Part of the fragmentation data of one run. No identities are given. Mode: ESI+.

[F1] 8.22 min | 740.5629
119.0832 = 291; 124.1212 = 317; 255.1227 = 354; 260.2365 = 878; 261.2366 = 534; 270.2240 = 317; 311.2919 = 460; 315.2841 = 322
354.1674 = 402; 364.3180 = 402; 365.1278 = 312; 398.3305 = 370; 423.3265 = 322; 426.3466 = 338; 469.2136 = 301; 485.3600 = 301
505.3536 = 333; 508.3616 = 370; 532.3334 = 333; 560.5055 = 999; 621.4161 = 296; 718.8684 = 338; 722.5568 = 983; 723.4835 = 344
737.4839 = 338; 738.4764 = 338; 738.5784 = 428; 738.9325 = 322

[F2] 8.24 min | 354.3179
87.0287 = 208; 95.0842 = 175; 99.0606 = 200; 111.1133 = 187; 113.0798 = 333; 117.0709 = 229; 125.1355 = 225; 127.0891 = 171
129.0737 = 175; 147.0765 = 158; 157.1334 = 283; 175.1502 = 171; 179.0901 = 204; 183.1679 = 208; 217.0855 = 175; 223.2069 = 162
253.2335 = 200; 295.2918 = 233; 297.2767 = 166; 313.2896 = 366; 313.7438 = 158; 319.3009 = 212; 331.3034 = 404; 332.3043 = 266
332.3524 = 316; 335.3312 = 233; 352.2170 = 183; 354.3153 = 999

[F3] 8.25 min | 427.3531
85.1031 = 314; 95.0872 = 301; 107.0847 = 254; 109.0648 = 319; 123.0756 = 250; 133.0992 = 250; 135.1185 = 240; 142.0613 = 301
143.0702 = 259; 154.0878 = 250; 157.0993 = 278; 162.9762 = 287; 181.1259 = 231; 189.1683 = 291; 207.0854 = 236; 219.1792 = 250
220.2195 = 278; 221.2208 = 240; 265.0815 = 273; 280.2375 = 287; 348.2766 = 282; 381.2971 = 236; 383.2835 = 278; 393.3484 = 435
411.3570 = 416; 412.3597 = 264; 425.3395 = 449; 427.3575 = 999

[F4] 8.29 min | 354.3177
75.0264 = 245; 75.8743 = 245; 98.0914 = 224; 99.0637 = 435; 101.0414 = 236; 111.1133 = 282; 113.0900 = 236; 117.0697 = 187
131.0828 = 191; 147.0838 = 228; 151.1479 = 178; 157.0936 = 220; 168.0793 = 211; 189.1575 = 174; 193.1155 = 224; 197.1174 = 240
226.0703 = 191; 235.2401 = 203; 241.0789 = 178; 295.2838 = 220; 297.3352 = 261; 313.2934 = 232; 331.2993 = 680; 332.3012 = 352
336.3042 = 265; 337.2090 = 195; 349.3168 = 203; 354.3173 = 999

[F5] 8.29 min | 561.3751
117.0955 = 118; 124.0825 = 130; 125.1311 = 120; 137.1192 = 137; 143.0822 = 123; 159.0634 = 195; 175.1108 = 113; 177.1267 = 111
181.0832 = 140; 206.1396 = 108; 219.0586 = 144; 221.1145 = 111; 227.1237 = 125; 238.1152 = 130; 243.0524 = 106; 249.1106 = 137
264.1890 = 164; 305.1788 = 118; 314.2689 = 132; 349.2682 = 108; 353.0759 = 159; 365.1385 = 125; 406.3402 = 108; 411.3412 = 118
540.3545 = 113; 547.3670 = 111; 559.3961 = 144; 561.3787 = 999

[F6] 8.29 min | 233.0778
87.0473 = 293; 99.9193 = 234; 130.0973 = 328; 134.0702 = 204; 158.0920 = 154; 172.0972 = 651; 173.1013 = 263; 190.0499 = 80
190.1267 = 99; 197.1481 = 194; 205.1389 = 224; 210.8938 = 323; 212.0793 = 308; 217.0827 = 229; 217.1149 = 179; 221.8956 = 199
233.0802 = 999

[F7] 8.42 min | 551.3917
109.1044 = 73; 125.0801 = 80; 133.0846 = 80; 144.1092 = 77; 148.1274 = 82; 199.1549 = 59; 209.0761 = 107; 225.1089 = 76
255.1198 = 61; 270.1394 = 71; 276.1921 = 73; 279.2237 = 94; 283.2882 = 59; 341.3145 = 73; 343.3303 = 85; 366.1205 = 98
382.3582 = 79; 387.1276 = 59; 439.3515 = 65; 513.3953 = 70; 517.3763 = 61; 534.4877 = 59; 543.8870 = 88; 548.3846 = 98
548.4324 = 114; 548.8317 = 67; 549.3706 = 236; 551.3969 = 999

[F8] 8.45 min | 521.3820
109.0297 = 85; 115.1172 = 99; 141.0727 = 70; 173.1577 = 85; 177.1322 = 63; 185.1324 = 98; 189.1085 = 72; 195.1796 = 63
205.1192 = 63; 209.1200 = 112; 211.2003 = 62; 213.0767 = 70; 214.1548 = 72; 243.1767 = 77; 272.1955 = 101; 302.2237 = 90
311.2946 = 109; 313.2761 = 70; 314.2798 = 107; 327.7658 = 88; 387.2881 = 65; 477.3198 = 62; 481.3462 = 77; 513.3865 = 66
518.3497 = 69; 519.3626 = 85; 519.3968 = 66; 521.3810 = 999

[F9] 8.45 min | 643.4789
97.1035 = 342; 143.1038 = 379; 151.0723 = 326; 177.1348 = 310; 200.0904 = 305; 203.1478 = 358; 213.0767 = 337; 217.1562 = 363
227.1287 = 510; 228.1328 = 494; 228.9013 = 352; 261.1347 = 305; 289.1452 = 315; 311.2161 = 326; 313.2768 = 394; 337.1072 = 326
353.2631 = 352; 365.1355 = 547; 369.2228 = 899; 370.2255 = 331; 371.2552 = 315; 387.2460 = 857; 393.3607 = 342; 455.3781 = 615
483.3739 = 373; 523.4002 = 458; 625.4664 = 999; 643.4725 = 747

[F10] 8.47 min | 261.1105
119.0506 = 55; 121.0176 = 47; 172.0956 = 152; 174.1045 = 69; 179.8892 = 7; 200.0704 = 86; 200.1210 = 46; 227.1626 = 37
242.0892 = 58; 245.1365 = 31; 246.2990 = 61; 258.7206 = 40; 258.8581 = 37; 258.9477 = 65; 261.1108 = 999

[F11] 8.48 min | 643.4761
114.0915 = 448; 125.0977 = 834; 142.0969 = 427; 177.0922 = 400; 227.1272 = 958; 231.0506 = 413; 271.1660 = 420; 276.2079 = 407
277.2203 = 448; 290.1081 = 462; 313.2663 = 558; 317.1717 = 882; 317.2859 = 469; 362.2765 = 407; 365.1401 = 538; 367.1479 = 420
369.2314 = 999; 387.2393 = 475; 388.2384 = 641; 439.3628 = 413; 455.3803 = 703; 483.3723 = 551; 603.2379 = 448; 625.4514 = 772
626.4655 = 517; 631.7526 = 413; 640.4274 = 606; 641.4556 = 455

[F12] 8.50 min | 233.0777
87.0417 = 211; 108.0766 = 122; 117.0697 = 46; 130.0854 = 152; 172.0974 = 435; 172.8555 = 63; 173.1025 = 158; 173.2085 = 43
187.0632 = 171; 191.0956 = 119; 192.0836 = 142; 192.1359 = 178; 233.0803 = 999

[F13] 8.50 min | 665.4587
90.9769 = 161; 149.1016 = 166; 171.1008 = 175; 175.0845 = 158; 181.0965 = 172; 195.0960 = 184; 208.1368 = 164; 254.1044 = 166
256.0891 = 158; 267.2646 = 161; 283.2678 = 175; 285.8200 = 190; 324.0898 = 164; 339.1028 = 172; 394.2400 = 161; 407.3239 = 172
439.1985 = 238; 455.3681 = 164; 477.3539 = 235; 505.3391 = 187; 599.4263 = 315; 628.4838 = 208; 647.4703 = 232; 662.4644 = 172
663.4533 = 642; 663.5007 = 523; 663.8068 = 161; 665.4601 = 999

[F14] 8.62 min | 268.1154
80.9493 = 153; 87.0417 = 140; 98.9873 = 160; 101.0624 = 302; 102.8943 = 97; 112.0773 = 153; 172.0994 = 646; 181.1392 = 132
182.8934 = 155; 186.1134 = 999; 187.1107 = 114; 188.8757 = 53; 189.1627 = 132; 200.1265 = 109; 205.2554 = 69; 226.1149 = 102
244.2749 = 104; 245.8248 = 64; 249.1402 = 142; 268.1150 = 445

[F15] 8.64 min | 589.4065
82.0694 = 79; 101.0972 = 76; 148.0874 = 85; 166.0900 = 84; 173.0985 = 75; 182.0904 = 81; 183.1059 = 107; 199.1574 = 87
205.1073 = 71; 233.1192 = 77; 259.2163 = 100; 272.1949 = 88; 277.1473 = 73; 283.1839 = 75; 307.1927 = 107; 309.1647 = 72
333.1615 = 75; 333.1953 = 73; 334.1692 = 96; 337.1138 = 77; 365.1378 = 105; 377.3044 = 85; 389.3010 = 81; 524.3858 = 73
542.3199 = 92; 586.8525 = 77; 587.4256 = 184; 589.4059 = 999

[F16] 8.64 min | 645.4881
129.0578 = 73; 129.0967 = 76; 133.0871 = 69; 213.1169 = 64; 216.1286 = 82; 219.2114 = 66; 227.1281 = 77; 245.1333 = 63
250.1611 = 92; 267.1766 = 67; 284.0143 = 92; 312.2592 = 63; 319.2014 = 73; 336.1981 = 63; 337.1211 = 139; 365.1422 = 64
374.2715 = 71; 395.3023 = 83; 411.3569 = 77; 455.3666 = 72; 465.2982 = 72; 487.3835 = 81; 555.9145 = 64; 590.4365 = 71
643.4478 = 85; 643.4620 = 112; 643.5113 = 117; 645.4907 = 999

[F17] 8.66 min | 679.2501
233.1377 = 43; 244.1074 = 48; 254.1298 = 61; 259.0694 = 43; 283.2713 = 43; 291.2200 = 44; 337.1045 = 350; 338.1033 = 166
339.3594 = 45; 341.3069 = 40; 364.2282 = 42; 365.1362 = 999; 366.1411 = 234; 369.2197 = 45; 441.2830 = 41; 468.5122 = 43
521.0001 = 40; 567.4025 = 40; 667.8806 = 40; 675.5273 = 44; 675.9408 = 50; 676.4413 = 41; 677.4637 = 247

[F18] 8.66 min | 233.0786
87.0443 = 193; 87.0585 = 125; 96.9233 = 255; 134.0426 = 267; 136.0388 = 131; 162.0715 = 227; 172.0670 = 363; 172.1001 = 539
173.1013 = 335; 189.1411 = 221; 190.1102 = 324; 190.9143 = 284; 191.1314 = 199; 192.1139 = 165; 193.1100 = 301; 215.1245 = 284
220.2462 = 28; 233.0795 = 999

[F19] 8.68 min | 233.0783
86.0633 = 83; 87.0444 = 304; 88.0482 = 203; 123.0912 = 114; 158.0846 = 78; 167.1090 = 182; 172.1000 = 297; 173.1032 = 164
193.1322 = 122; 215.0896 = 75; 233.0798 = 999

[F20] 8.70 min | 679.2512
151.1112 = 47; 173.1588 = 49; 175.1660 = 56; 177.1235 = 51; 181.1608 = 60; 191.1121 = 53; 194.1031 = 44; 211.0902 = 50
215.1454 = 56; 223.1739 = 42; 226.9438 = 46; 254.0949 = 41; 261.1140 = 42; 263.1558 = 58; 269.1172 = 49; 283.1473 = 42
283.2659 = 91; 327.7365 = 49; 337.1072 = 490; 338.1094 = 74; 339.1009 = 65; 363.2233 = 47; 364.8279 = 50; 365.1357 = 999
366.1388 = 315; 367.1385 = 42; 397.3529 = 44; 677.4599 = 216

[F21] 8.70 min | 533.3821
97.1034 = 62; 103.0881 = 69; 117.0869 = 51; 133.0913 = 50; 153.1268 = 61; 167.0190 = 67; 183.0980 = 53; 190.1157 = 58
221.1469 = 46; 227.1656 = 50; 228.1315 = 47; 233.1771 = 57; 249.1373 = 52; 250.1110 = 50; 251.1245 = 49; 275.1553 = 46
279.2599 = 47; 283.2778 = 62; 303.1848 = 53; 331.2697 = 51; 337.0994 = 66; 365.1469 = 65; 489.3654 = 51; 530.8574 = 47
531.3110 = 50; 531.3609 = 157; 531.3716 = 52; 533.3820 = 999

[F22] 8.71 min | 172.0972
87.0454 = 722; 153.1072 = 530; 154.1199 = 590; 155.0544 = 253; 172.0950 = 999

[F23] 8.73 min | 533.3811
83.0866 = 39; 89.0641 = 60; 97.1034 = 50; 113.0772 = 39; 115.1096 = 39; 117.0912 = 40; 120.0462 = 56; 137.0540 = 51
172.0982 = 66; 173.1640 = 63; 175.1423 = 58; 201.1179 = 50; 249.1183 = 60; 254.1075 = 38; 261.1149 = 48; 275.1783 = 43
277.1441 = 46; 281.2668 = 50; 307.1371 = 45; 321.2006 = 47; 421.4019 = 42; 468.8906 = 62; 517.3995 = 38; 518.0586 = 41
530.3397 = 44; 530.3992 = 44; 531.4039 = 150; 533.3813 = 999

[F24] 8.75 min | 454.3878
101.0592 = 158; 111.0462 = 155; 111.1110 = 150; 177.1475 = 147; 179.1053 = 170; 185.1388 = 207; 188.0976 = 161; 197.1410 = 155
210.1665 = 153; 211.1505 = 167; 217.1936 = 150; 229.1564 = 155; 263.2328 = 179; 265.2495 = 153; 287.1623 = 173; 292.2606 = 184
343.2483 = 190; 397.3620 = 170; 406.3640 = 222; 415.3560 = 322; 416.3598 = 282; 418.3703 = 150; 421.2749 = 167; 436.3795 = 999
437.3827 = 300; 438.3260 = 187; 452.3580 = 202; 454.3851 = 775

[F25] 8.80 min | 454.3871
114.0900 = 180; 127.1429 = 206; 135.1150 = 193; 155.1087 = 170; 180.1452 = 251; 183.1221 = 170; 196.1380 = 219; 201.0914 = 166
203.1417 = 222; 227.0786 = 166; 241.2114 = 166; 284.1216 = 180; 318.2818 = 281; 327.2362 = 183; 329.2368 = 222; 388.3680 = 189
406.3580 = 176; 407.3706 = 255; 415.3656 = 163; 418.3557 = 327; 433.4409 = 189; 435.3593 = 183; 436.3766 = 999; 436.4637 = 160
437.3795 = 160; 438.3820 = 222; 451.4570 = 160; 454.3873 = 327

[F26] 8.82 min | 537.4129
80.9459 = 73; 93.0731 = 73; 101.0755 = 68; 115.1098 = 56; 123.1024 = 84; 137.1334 = 82; 177.1322 = 93; 197.1177 = 61
203.0742 = 89; 209.1220 = 73; 213.1058 = 66; 247.1677 = 73; 250.1178 = 54; 254.1492 = 68; 255.1587 = 190; 262.1123 = 72
280.1815 = 78; 281.3008 = 59; 285.1554 = 55; 325.2582 = 65; 332.1393 = 70; 409.3361 = 68; 449.2083 = 63; 512.3375 = 80
534.8098 = 60; 535.4052 = 77; 535.4578 = 67; 537.4121 = 999

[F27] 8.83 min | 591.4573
95.0903 = 91; 99.1162 = 99; 108.8533 = 111; 133.0846 = 108; 143.1062 = 90; 147.1153 = 85; 177.0952 = 116; 184.8917 = 109
195.1018 = 139; 213.1116 = 91; 227.1420 = 103; 235.1368 = 150; 251.1230 = 99; 254.0953 = 116; 261.1270 = 93; 267.1220 = 103
310.2467 = 90; 310.3027 = 96; 335.2191 = 197; 337.1110 = 116; 338.1083 = 145; 398.3768 = 101; 411.3681 = 95; 486.0863 = 86
588.3842 = 91; 589.4123 = 282; 589.4982 = 101; 591.4530 = 999

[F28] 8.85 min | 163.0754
90.9787 = 813; 105.0333 = 982; 122.0675 = 931; 123.8953 = 373; 145.9262 = 999; 146.0679 = 745

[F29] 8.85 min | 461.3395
82.9966 = 292; 109.0564 = 213; 121.1029 = 282; 147.0499 = 529; 155.1781 = 257; 157.1259 = 218; 158.1269 = 341; 212.0763 = 262
212.1544 = 302; 217.1207 = 203; 219.0968 = 203; 244.8596 = 213; 252.1242 = 218; 254.0948 = 317; 261.1085 = 198; 301.2941 = 311
331.2479 = 297; 337.1176 = 302; 338.1149 = 218; 349.0042 = 311; 359.2554 = 208; 369.3493 = 237; 418.2489 = 218; 419.0096 = 257
441.3120 = 252; 458.4108 = 218; 459.3407 = 376; 461.3402 = 999

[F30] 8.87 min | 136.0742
109.0762 = 302; 119.0567 = 256; 136.0768 = 999

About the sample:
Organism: Homo sapiens
MS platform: maXis (Bruker Daltonics maXis series)
Preparation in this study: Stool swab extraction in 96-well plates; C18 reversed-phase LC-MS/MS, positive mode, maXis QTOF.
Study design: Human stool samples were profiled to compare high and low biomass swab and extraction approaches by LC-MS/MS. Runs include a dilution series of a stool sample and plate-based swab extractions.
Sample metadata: material: human stool
Data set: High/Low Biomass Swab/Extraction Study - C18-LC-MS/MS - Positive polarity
